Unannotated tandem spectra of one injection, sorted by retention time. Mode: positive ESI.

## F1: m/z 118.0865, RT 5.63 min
**dominant** 118.0857
**minor** 102.9212

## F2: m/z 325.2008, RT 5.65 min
**dominant** 325.1962
**intermediate** 323.2270, 307.0233, 306.0829, 285.2734, 269.1380, 267.2616, 238.1106, 237.1083, 235.1147, 211.1220, 209.1178, 153.0496, 153.0264, 152.1282
**minor** 293.1701, 287.2277, 277.1654, 267.1881, 213.1511, 209.0920, 195.1240

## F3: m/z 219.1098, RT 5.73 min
**dominant** 214.9943, 190.9644, 165.0495, 137.0507, 111.0508
**intermediate** 107.0800

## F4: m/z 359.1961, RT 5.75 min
**dominant** 299.1621
**intermediate** 343.1360, 300.1654
**minor** 357.2629, 357.2284, 341.1728, 315.8324, 310.0650, 300.1404, 295.0529, 256.1322, 207.1032, 139.1355

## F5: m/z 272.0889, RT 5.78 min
**dominant** 272.0926
**intermediate** 255.1815, 254.0706
**minor** 270.2804, 257.0720, 255.2213, 255.0806, 240.0949, 233.1223, 211.1432, 207.1004, 193.1082, 143.0702

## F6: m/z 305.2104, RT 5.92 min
**dominant** 300.9118, 247.0718, 184.0879
**intermediate** 133.1020

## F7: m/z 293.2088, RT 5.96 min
**dominant** 293.2058
**minor** 277.1703, 272.0161, 250.1863, 233.0817, 225.0467, 221.1136, 123.0432

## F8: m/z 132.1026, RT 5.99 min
**dominant** 132.1019
**intermediate** 86.0975

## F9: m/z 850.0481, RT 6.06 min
**dominant** 808.0051
**intermediate** 850.0410, 847.6209, 809.0651, 808.9781, 807.8837, 807.8394, 774.3214, 675.9731, 606.3636, 543.9628, 540.7712, 457.1322, 446.8895, 404.2294, 393.9301, 363.1230, 203.0946, 187.1095, 183.9590
**minor** 807.6268, 237.9449

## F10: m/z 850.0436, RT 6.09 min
**dominant** 850.0406, 807.9762
**intermediate** 808.9987
**minor** 808.1016, 676.0026, 675.8552, 647.0165, 574.0325, 563.9739, 543.9523, 531.8763, 481.9902, 480.9927, 391.8910, 366.9733, 362.8102, 341.1813, 319.1342, 299.9265, 262.1213, 245.9341, 203.0838

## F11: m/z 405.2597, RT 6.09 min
**dominant** 339.2212, 302.1310, 271.1983, 236.9420, 197.1155, 141.1113, 120.9664
**intermediate** 403.2935, 403.2118, 383.1509, 301.1107, 285.0587, 284.1003, 283.8242, 229.1011, 174.9989, 127.0363

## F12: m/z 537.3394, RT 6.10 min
**dominant** 537.3401
**intermediate** 445.2283
**minor** 535.3226, 489.0713, 465.2498, 419.0050, 401.2383, 332.1327, 325.1682, 299.2978, 263.1684, 242.2824, 230.0864

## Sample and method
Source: Staphylococcus epidermidis
MS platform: maXis
Setting: healthy human skin isolate
Medium: Tryptic Soy Broth
Material: bacterial culture supernatant extract
Extract: methanol
Study: Staphylococcus healthy skin isolates
MassIVE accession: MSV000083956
